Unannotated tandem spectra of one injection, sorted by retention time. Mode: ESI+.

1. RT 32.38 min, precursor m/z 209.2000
|mass/charge|Intensity|
|-----|-----|
|139.0365|15.6|
|148.9496|97.9|
|153.0886|3.2|
|166.9575|53.3|
|182.2179|11.2|
|190.9706|100.0|

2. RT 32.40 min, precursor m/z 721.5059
|mass/charge|Intensity|
|-----|-----|
|387.1013|22.7|
|413.3146|19.4|
|531.2684|19.3|
|575.4007|24.0|
|585.0875|53.5|
|595.2706|76.7|
|597.5175|22.2|
|603.1219|23.4|
|607.2114|19.6|
|633.3605|21.9|
|636.2105|80.7|
|639.2808|20.1|
|661.5180|59.2|
|663.3251|38.3|
|685.7598|21.1|
|702.5671|37.1|
|703.6025|100.0|
|704.4590|58.2|

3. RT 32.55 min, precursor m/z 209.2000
|mass/charge|Intensity|
|-----|-----|
|139.0966|10.6|
|148.9651|100.0|
|166.9602|44.0|
|182.1836|9.9|
|191.0730|67.9|

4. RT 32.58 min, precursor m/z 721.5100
|mass/charge|Intensity|
|-----|-----|
|309.1465|6.3|
|443.2516|7.6|
|469.1274|6.4|
|533.0916|6.4|
|585.2239|12.2|
|586.1354|7.4|
|591.3250|10.1|
|595.3126|17.1|
|597.5541|12.6|
|636.1597|26.2|
|661.3395|29.6|
|663.3821|18.5|
|685.3699|12.1|
|694.4987|6.9|
|702.5866|21.4|
|703.5828|36.7|
|704.6620|7.2|
|721.5021|100.0|

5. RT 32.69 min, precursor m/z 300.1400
|mass/charge|Intensity|
|-----|-----|
|179.0840|7.6|
|225.7817|6.9|
|242.2138|23.0|
|245.1973|9.1|
|254.0452|22.8|
|265.0188|25.9|
|282.2598|100.0|

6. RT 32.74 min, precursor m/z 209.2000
|mass/charge|Intensity|
|-----|-----|
|139.1129|12.5|
|148.9260|92.5|
|166.9469|48.9|
|182.1285|12.4|
|190.9564|100.0|

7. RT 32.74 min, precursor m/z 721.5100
|mass/charge|Intensity|
|-----|-----|
|93.8911|32.6|
|120.8522|23.9|
|121.0192|23.8|
|184.0737|42.6|
|192.1418|22.7|
|252.8291|25.3|
|357.1479|57.7|
|371.1635|100.0|
|394.8341|29.5|
|434.1794|22.5|
|465.3057|25.1|
|469.1935|33.8|
|505.5269|28.4|
|589.4185|27.2|
|595.3345|61.6|
|617.5807|29.9|
|621.5900|27.8|

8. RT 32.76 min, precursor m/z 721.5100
|mass/charge|Intensity|
|-----|-----|
|387.2176|22.8|
|413.2311|26.7|
|533.3519|22.5|
|585.1959|32.1|
|585.9301|32.6|
|595.2507|76.1|
|597.5038|41.1|
|635.4306|36.6|
|636.2997|53.8|
|637.0319|43.5|
|660.6990|23.9|
|661.3939|99.3|
|662.1909|27.8|
|663.2394|55.9|
|685.4036|34.1|
|702.6391|50.1|
|703.5944|100.0|
|704.4484|50.3|

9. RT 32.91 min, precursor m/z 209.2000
|mass/charge|Intensity|
|-----|-----|
|139.1290|9.3|
|148.9295|100.0|
|149.8796|3.3|
|166.9757|50.9|
|182.1105|16.4|
|190.9748|87.8|

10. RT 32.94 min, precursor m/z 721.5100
|mass/charge|Intensity|
|-----|-----|
|373.2101|19.5|
|387.2385|20.5|
|531.5915|17.3|
|585.2233|27.8|
|591.2071|23.1|
|595.2582|57.0|
|597.5250|29.2|
|633.5653|17.0|
|636.2023|57.6|
|637.0752|21.0|
|647.4157|27.7|
|661.3181|100.0|
|663.5419|34.7|
|678.3264|20.5|
|685.5499|19.0|
|702.6927|36.1|
|703.4993|98.4|
|704.4368|41.6|

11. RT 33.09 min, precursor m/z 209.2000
|mass/charge|Intensity|
|-----|-----|
|100.1294|3.8|
|139.0381|13.4|
|148.9084|100.0|
|166.9323|61.2|
|182.2303|17.4|
|190.0919|7.2|
|190.9886|94.7|

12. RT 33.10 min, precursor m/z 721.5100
|mass/charge|Intensity|
|-----|-----|
|90.9068|24.9|
|92.8644|21.4|
|98.1226|24.5|
|107.9662|41.2|
|123.0424|32.3|
|184.0726|49.3|
|185.0701|24.5|
|197.0805|27.8|
|247.0800|27.6|
|284.7220|29.2|
|309.0008|25.0|
|319.1541|21.2|
|330.8515|24.7|
|333.0754|25.9|
|357.1465|66.0|
|371.1630|100.0|
|595.3350|71.6|
|704.6616|25.8|

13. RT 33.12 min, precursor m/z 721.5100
|mass/charge|Intensity|
|-----|-----|
|371.1927|13.8|
|401.3729|16.3|
|469.1453|12.9|
|533.2653|14.8|
|579.2358|13.3|
|585.1035|34.0|
|591.0594|35.0|
|595.2434|60.6|
|597.4243|27.5|
|636.1923|46.0|
|636.9732|19.4|
|661.3710|100.0|
|662.7361|26.7|
|663.6731|20.6|
|675.3416|18.3|
|702.7981|26.4|
|703.5275|56.2|
|704.4507|42.0|

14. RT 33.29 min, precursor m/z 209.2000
|mass/charge|Intensity|
|-----|-----|
|139.0230|12.1|
|148.9271|100.0|
|166.9831|39.5|
|182.1148|15.3|
|190.0856|6.6|
|190.9711|92.5|

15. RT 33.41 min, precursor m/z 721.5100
|mass/charge|Intensity|
|-----|-----|
|96.9358|30.9|
|107.9665|62.4|
|123.0416|68.4|
|137.0570|34.6|
|184.0748|82.8|
|205.0407|34.0|
|326.2822|30.6|
|357.1488|57.6|
|371.1623|94.6|
|372.1650|61.2|
|383.8723|32.8|
|388.0938|42.0|
|469.1980|43.6|
|471.1925|33.2|
|483.0956|34.3|
|554.3439|32.4|
|595.3361|100.0|
|669.3001|34.2|

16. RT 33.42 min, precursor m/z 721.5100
|mass/charge|Intensity|
|-----|-----|
|373.0938|15.0|
|386.9895|13.9|
|443.2117|26.5|
|533.2617|20.2|
|547.2260|13.2|
|585.0438|17.9|
|595.3649|59.6|
|597.4141|17.2|
|606.3198|11.2|
|636.2872|58.4|
|636.9643|18.0|
|660.8671|29.4|
|661.5147|66.5|
|663.1751|44.1|
|674.4313|12.9|
|702.5438|40.4|
|703.4751|100.0|
|704.5095|33.0|

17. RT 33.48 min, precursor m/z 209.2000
|mass/charge|Intensity|
|-----|-----|
|139.0760|9.2|
|148.9113|100.0|
|166.9039|49.4|
|182.1037|9.7|
|190.9312|84.5|

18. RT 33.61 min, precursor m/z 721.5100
|mass/charge|Intensity|
|-----|-----|
|559.2733|18.5|
|586.1999|22.1|
|590.7869|26.2|
|595.3929|90.9|
|597.4930|20.3|
|607.0469|18.7|
|636.2266|90.1|
|637.1409|24.9|
|639.2985|36.8|
|660.7103|30.9|
|661.4365|100.0|
|662.8897|30.6|
|676.7079|23.9|
|685.5811|24.6|
|686.5687|20.8|
|702.7594|59.1|
|703.5789|57.0|
|704.4759|37.8|

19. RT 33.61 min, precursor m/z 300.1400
|mass/charge|Intensity|
|-----|-----|
|173.8766|18.5|
|212.1140|10.9|
|215.1139|7.4|
|219.1656|10.2|
|226.0705|7.0|
|241.1442|22.5|
|245.0710|50.2|
|256.1009|4.1|
|258.1160|3.2|
|258.8422|14.1|
|265.1670|9.1|
|282.3249|8.0|
|283.2446|100.0|

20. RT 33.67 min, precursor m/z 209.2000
|mass/charge|Intensity|
|-----|-----|
|100.1168|3.4|
|139.0963|11.8|
|148.9591|100.0|
|166.9405|52.1|
|182.2250|12.1|
|191.0185|76.2|

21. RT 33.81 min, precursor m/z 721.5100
|mass/charge|Intensity|
|-----|-----|
|108.8494|24.8|
|123.0422|43.1|
|169.0312|24.5|
|181.8163|24.6|
|184.0732|68.4|
|212.2367|24.4|
|297.9965|24.6|
|371.1646|100.0|
|385.1839|33.6|
|391.2945|24.8|
|391.8668|24.3|
|399.9904|25.1|
|423.2391|30.0|
|469.1919|55.9|
|543.3569|24.6|
|595.3365|81.3|
|598.5007|29.4|
|677.6948|25.8|

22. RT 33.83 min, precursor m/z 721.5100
|mass/charge|Intensity|
|-----|-----|
|469.2002|21.6|
|479.2557|18.0|
|575.5143|18.5|
|585.0105|47.7|
|586.0520|30.2|
|595.4131|99.8|
|597.5606|23.0|
|633.0243|22.6|
|636.3883|88.2|
|637.0687|23.3|
|647.3911|24.6|
|661.2237|90.8|
|662.1188|34.5|
|663.2169|60.6|
|685.6824|33.7|
|702.7155|53.5|
|703.5403|100.0|
|704.5853|62.4|

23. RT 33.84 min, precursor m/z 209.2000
|mass/charge|Intensity|
|-----|-----|
|139.1412|9.1|
|148.9441|100.0|
|166.9736|51.4|
|182.1294|9.5|
|190.9898|77.9|

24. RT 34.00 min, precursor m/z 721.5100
|mass/charge|Intensity|
|-----|-----|
|123.0418|30.7|
|146.9822|40.6|
|184.0724|42.9|
|213.1173|25.6|
|255.1210|41.9|
|260.1095|25.7|
|357.1465|45.5|
|371.1635|100.0|
|372.1666|61.0|
|373.1576|27.0|
|387.1365|30.3|
|414.2974|29.4|
|469.1929|71.3|
|505.6797|30.3|
|522.7944|26.0|
|595.3434|69.5|
|599.2250|24.8|
|636.3890|29.2|

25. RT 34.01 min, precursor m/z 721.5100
|mass/charge|Intensity|
|-----|-----|
|267.2924|21.3|
|443.2759|20.8|
|585.2192|35.4|
|591.3741|19.4|
|595.4161|77.4|
|607.3939|32.9|
|633.6606|19.8|
|636.3500|67.7|
|637.1432|20.8|
|647.4858|25.3|
|661.4059|78.7|
|663.3341|40.6|
|674.9781|23.7|
|677.6483|19.4|
|685.5746|18.2|
|702.6335|31.7|
|703.6500|100.0|
|704.4739|38.3|

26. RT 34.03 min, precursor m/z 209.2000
|mass/charge|Intensity|
|-----|-----|
|139.1223|8.3|
|148.9514|100.0|
|166.9532|41.3|
|182.1131|8.3|
|190.9893|78.2|

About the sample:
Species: Homo sapiens
MS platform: LTQ Velos ETD
Study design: Plasma lipidomics (LC-MS/MS) of people in a rare undiagnosed disease network, their relatives and a reference population without known metabolic disease. The design supports comparing patient and family samples against reference individuals, with blanks and NIST plasma QCs monitoring data quality.
Method: LC-MS/MS lipidomics positive mode
Clinical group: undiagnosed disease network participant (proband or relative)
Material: blood plasma
Project: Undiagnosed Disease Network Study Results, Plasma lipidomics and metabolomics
